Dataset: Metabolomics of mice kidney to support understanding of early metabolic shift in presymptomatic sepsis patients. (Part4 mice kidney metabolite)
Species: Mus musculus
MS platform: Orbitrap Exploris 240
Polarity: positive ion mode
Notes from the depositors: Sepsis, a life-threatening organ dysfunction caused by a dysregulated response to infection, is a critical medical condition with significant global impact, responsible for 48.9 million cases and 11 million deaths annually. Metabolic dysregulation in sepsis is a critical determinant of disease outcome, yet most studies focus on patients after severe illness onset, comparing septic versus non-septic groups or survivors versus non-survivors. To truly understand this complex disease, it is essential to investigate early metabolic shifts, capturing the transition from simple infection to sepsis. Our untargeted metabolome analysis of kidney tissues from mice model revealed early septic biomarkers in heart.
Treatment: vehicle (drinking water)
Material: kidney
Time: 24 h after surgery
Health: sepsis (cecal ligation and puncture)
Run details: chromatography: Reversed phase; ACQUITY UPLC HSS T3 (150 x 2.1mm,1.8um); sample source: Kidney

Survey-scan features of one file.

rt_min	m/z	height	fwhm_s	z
5.58	584.288	6.7e5	3	2
5.58	604.331	5.6e5	3	3
5.58	437.214	4.4e5	3	2
5.58	349.154	4.3e5	3	-
5.58	397.735	3.9e5	2	-
5.58	268.127	3.7e5	4	-
5.58	306.148	3.5e5	2	-
5.58	485.309	2.7e5	3	1
5.58	304.187	2.4e5	3	-
5.60	271.109	9.1e5	3	-
5.60	150.058	7.9e5	3	-
5.60	436.230	4.4e5	3	-
5.60	361.245	4.2e5	6	-
5.60	304.150	3.8e5	4	-
5.60	384.772	3.8e5	3	-
5.60	393.250	3.4e5	3	-
5.60	370.209	3.3e5	3	-
5.60	361.208	3.3e5	4	-
5.60	373.256	3.1e5	3	-
5.60	410.192	2.8e5	2	-
5.61	473.308	1.4e6	3	-
5.61	555.307	1.2e6	3	2
5.61	509.306	6.7e5	3	-
5.61	322.681	5.1e5	3	-
5.61	417.246	5.1e5	5	-
5.61	458.301	4.7e5	5	2
5.61	614.362	4.6e5	3	1
5.61	300.217	4.2e5	3	-
5.61	402.214	4.2e5	3	-
5.61	376.196	3.3e5	4	-
5.61	483.247	3.0e5	3	-
5.61	451.230	2.8e5	4	-
5.61	329.218	2.5e5	3	-
5.61	566.299	2.4e5	3	2
5.62	213.160	5.9e5	3	-
5.62	418.230	5.8e5	2	-
5.62	232.154	5.7e5	3	-
5.62	608.320	5.5e5	3	2
5.62	434.224	4.7e5	3	-
5.62	369.568	4.7e5	3	-
